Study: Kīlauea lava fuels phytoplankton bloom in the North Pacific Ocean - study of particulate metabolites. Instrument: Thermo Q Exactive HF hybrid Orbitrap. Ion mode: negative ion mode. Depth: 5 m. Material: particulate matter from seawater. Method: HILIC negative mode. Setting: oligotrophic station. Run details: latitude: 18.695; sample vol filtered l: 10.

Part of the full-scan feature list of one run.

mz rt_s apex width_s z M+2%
211.7860 556 1.3e5 8 - -
201.1128 556 9.2e4 6 - -
176.8167 557 2.9e5 15 - -
214.7831 557 8.5e4 8 - -
257.9394 557 8.2e4 17 - -
101.0233 557 7.3e4 30 - -
61.0170 559 1.9e5 6 - -
165.0187 559 1.2e5 32 - -
180.0661 559 6.5e4 9 - -
171.8309 560 2.7e5 19 - -
173.8281 560 1.0e5 10 - -
208.9402 560 8.7e4 34 - -
60.9672 561 1.3e5 6 - -
61.0097 562 1.1e5 9 - -
60.8718 562 7.2e4 6 - -
88.0029 562 5.0e4 8 - -
132.8992 564 1.6e5 31 - -
170.8326 564 1.5e5 22 - -
148.1124 564 3.7e4 7 - -
214.0803 565 1.8e5 21 - -
156.9958 565 5.5e4 12 - -
61.1144 565 3.0e5 7 - -
137.8909 565 1.2e5 43 - -
138.8744 565 7.7e4 15 - -
210.9376 565 7.0e4 33 - -
96.9764 567 2.2e5 22 - -
210.7855 567 4.3e4 4 - -
184.9269 567 8.7e4 14 - -
137.9396 567 6.9e4 20 - -
151.0394 567 5.2e4 7 - -
150.9496 568 2.2e5 47 - -
158.9081 568 1.8e5 58 - -
182.9296 568 1.7e5 19 - -
152.9469 568 1.3e5 33 - -
166.9273 568 1.0e5 28 - -
172.8298 568 8.5e4 15 - -
253.0933 568 8.5e4 12 - -
168.8356 568 8.5e4 25 - -
156.9112 569 2.9e5 58 - -
61.0272 569 1.4e5 10 - -
212.8720 569 5.9e4 11 - -
168.9245 569 5.4e4 15 - -
222.9697 569 5.4e4 8 - -
199.8046 570 5.9e4 5 - -
414.1636 570 4.9e4 8 - -
72.9919 571 5.6e4 4 - -
152.0346 571 3.9e4 7 - -
196.8012 572 4.4e4 16 - -
60.9826 573 3.1e5 9 - -
164.8390 573 2.5e5 61 - -
289.0700 573 1.2e5 13 - -
190.9000 573 7.8e4 36 - -
246.8707 573 5.1e4 21 - -
228.9044 574 9.6e4 29 - -
171.1384 574 5.1e4 12 - -
94.9240 575 2.0e5 14 - -
60.9832 576 3.5e5 10 - -
162.8418 576 2.5e5 59 - -
214.0810 576 1.5e5 12 - -
215.0326 576 7.9e4 11 - -
226.9070 576 7.6e4 44 - -
244.0827 577 2.5e5 20 - -
233.1546 577 5.0e4 13 - -
112.9845 577 4.9e4 7 - -
108.9364 578 2.8e5 61 - -
109.0396 578 6.0e4 7 - -
106.0400 579 2.9e5 6 - -
178.8333 579 2.5e5 4 - -
159.8445 579 2.3e5 4 - -
168.8318 579 1.5e5 3 - -
132.0557 579 6.0e4 7 - -
61.1146 579 2.3e5 15 - -
138.8592 579 1.2e5 58 - -
151.9504 579 7.7e4 31 - -
120.9538 580 2.5e5 44 - -
188.9030 580 9.1e4 32 - -
152.9259 580 8.6e4 39 - -
61.0023 581 8.9e4 5 - -
171.9138 581 7.6e4 56 - -
204.8570 581 6.6e4 11 - -
110.9334 582 1.2e5 35 - -
191.8773 582 7.2e4 5 - -
232.9012 583 2.0e5 26 - -
137.9396 583 5.6e4 28 - -
180.0661 583 5.2e4 12 - -
60.9833 584 3.2e5 21 - -
61.1148 584 2.2e5 4 - -
129.2687 584 5.0e4 5 - -
166.0364 585 3.0e5 13 - -
210.8401 585 1.9e5 22 - -
93.9596 585 1.7e5 57 - -
170.9366 585 6.0e4 13 - -
207.8464 586 1.6e5 38 - -
61.0098 586 5.7e4 8 - -
209.8436 587 1.0e5 36 - -
173.0815 587 7.7e4 7 - -
164.9359 587 4.3e4 8 - -
107.0352 588 2.8e5 4 - -
83.0239 588 2.5e5 10 - -
205.8493 588 1.2e5 27 - -
171.0662 588 6.9e4 9 - -
168.8317 588 6.4e4 11 - -
231.9044 588 6.2e4 28 - -
60.9826 589 2.3e5 21 - -
122.9511 589 1.2e5 31 - -
184.8936 589 1.2e5 33 - -
268.7623 589 1.1e5 28 - -
60.9570 589 9.5e4 8 - -
227.7534 589 9.5e4 17 - -
95.9566 589 7.6e4 51 - -
159.8444 589 4.4e4 6 - -
229.8070 590 2.8e5 32 - -
319.7360 590 2.3e5 25 - -
154.9466 590 2.0e5 19 - -
317.7389 590 7.8e4 31 - -
230.9040 591 2.7e5 34 - -
192.8738 591 7.3e4 25 - -
272.7569 591 6.2e4 25 - -
284.2681 591 4.3e4 4 - -
312.9088 592 2.9e5 37 - -
321.7331 592 2.9e5 26 - -
187.8830 592 1.2e5 48 - -
270.7596 592 1.1e5 25 - -
266.7650 592 5.2e4 17 - -
214.8588 593 1.6e5 43 - -
605.5174 593 5.1e4 11 - -
324.7265 594 2.3e5 26 1 -
334.7129 594 6.2e4 27 - -
626.1568 594 6.1e4 44 - -
364.6821 594 5.3e4 5 - -
190.8765 595 2.7e5 47 - -
316.7380 595 2.5e5 26 - -
189.8801 595 1.2e5 46 - -
232.8006 595 7.2e4 15 - -
329.9230 595 6.2e4 25 - -
216.8562 596 1.0e5 32 - -
211.9310 596 7.2e4 46 - -
112.9982 596 5.2e4 19 - -
282.7710 597 8.6e4 34 - -
96.9534 597 8.3e4 49 - -
87.0076 597 5.1e4 14 - -
323.7303 598 2.0e5 22 - -
60.8695 598 1.6e5 22 - -
61.1144 598 1.5e5 5 - -
326.7239 598 8.6e4 28 - -
336.7101 598 8.5e4 21 - -
292.8684 598 8.3e4 18 - -
284.7683 598 8.1e4 34 - -
128.5153 598 6.2e4 7 - -
94.9240 599 2.7e5 27 - -
336.8992 599 1.2e5 27 - -
310.8574 599 1.1e5 15 - -
186.8907 599 8.6e4 36 - -
276.9320 599 7.5e4 39 - -
191.8771 599 6.7e4 35 - -
605.5422 599 6.3e4 55 - -
289.9090 599 5.9e4 40 - -
192.8056 599 5.4e4 12 - -
330.9195 600 1.7e5 40 1 -
212.8617 600 1.4e5 36 - -
257.9250 600 6.9e4 35 - -
258.9213 601 2.1e5 41 - -
314.9060 601 1.7e5 28 - -
127.0755 601 7.2e4 12 - -
171.0657 602 1.8e5 8 - -
128.8639 602 6.9e4 13 - -
338.7068 602 6.2e4 7 - -
212.9398 603 3.5e5 9 - -
170.9131 603 3.0e5 66 - -
214.9369 603 2.7e5 10 - -
308.8602 603 2.1e5 11 1 -
287.9119 603 1.6e5 41 - -
209.9339 603 1.6e5 52 - -
306.8631 603 1.4e5 12 - -
194.8035 603 1.2e5 53 - -
311.9124 603 1.1e5 26 - -
216.9341 603 9.3e4 8 - -
313.9089 603 8.2e4 41 - -
61.0273 603 5.1e4 10 - -
259.9211 603 5.0e4 11 - -
252.9420 603 4.9e4 5 - -
61.1146 603 1.6e5 10 - -
133.2806 603 6.1e4 7 - -
605.5182 603 5.7e4 24 - -
175.8394 603 5.2e4 13 - -
78.9657 603 4.3e4 8 - -
168.8355 603 4.3e4 9 - -
172.9573 604 3.2e5 57 - -
108.9009 604 7.1e4 7 - -
204.8570 604 6.0e4 26 - -
626.1313 604 6.0e4 41 - -
364.8896 605 2.3e5 37 - -
233.9242 605 2.1e5 39 - -
61.0009 605 1.9e5 20 - -
231.8040 605 7.3e4 46 - -
312.8994 605 5.6e4 8 - -
60.9831 606 1.7e5 17 - -
268.9017 606 1.6e5 37 - -
270.8987 606 7.5e4 47 - -
240.7896 607 1.5e5 35 - -
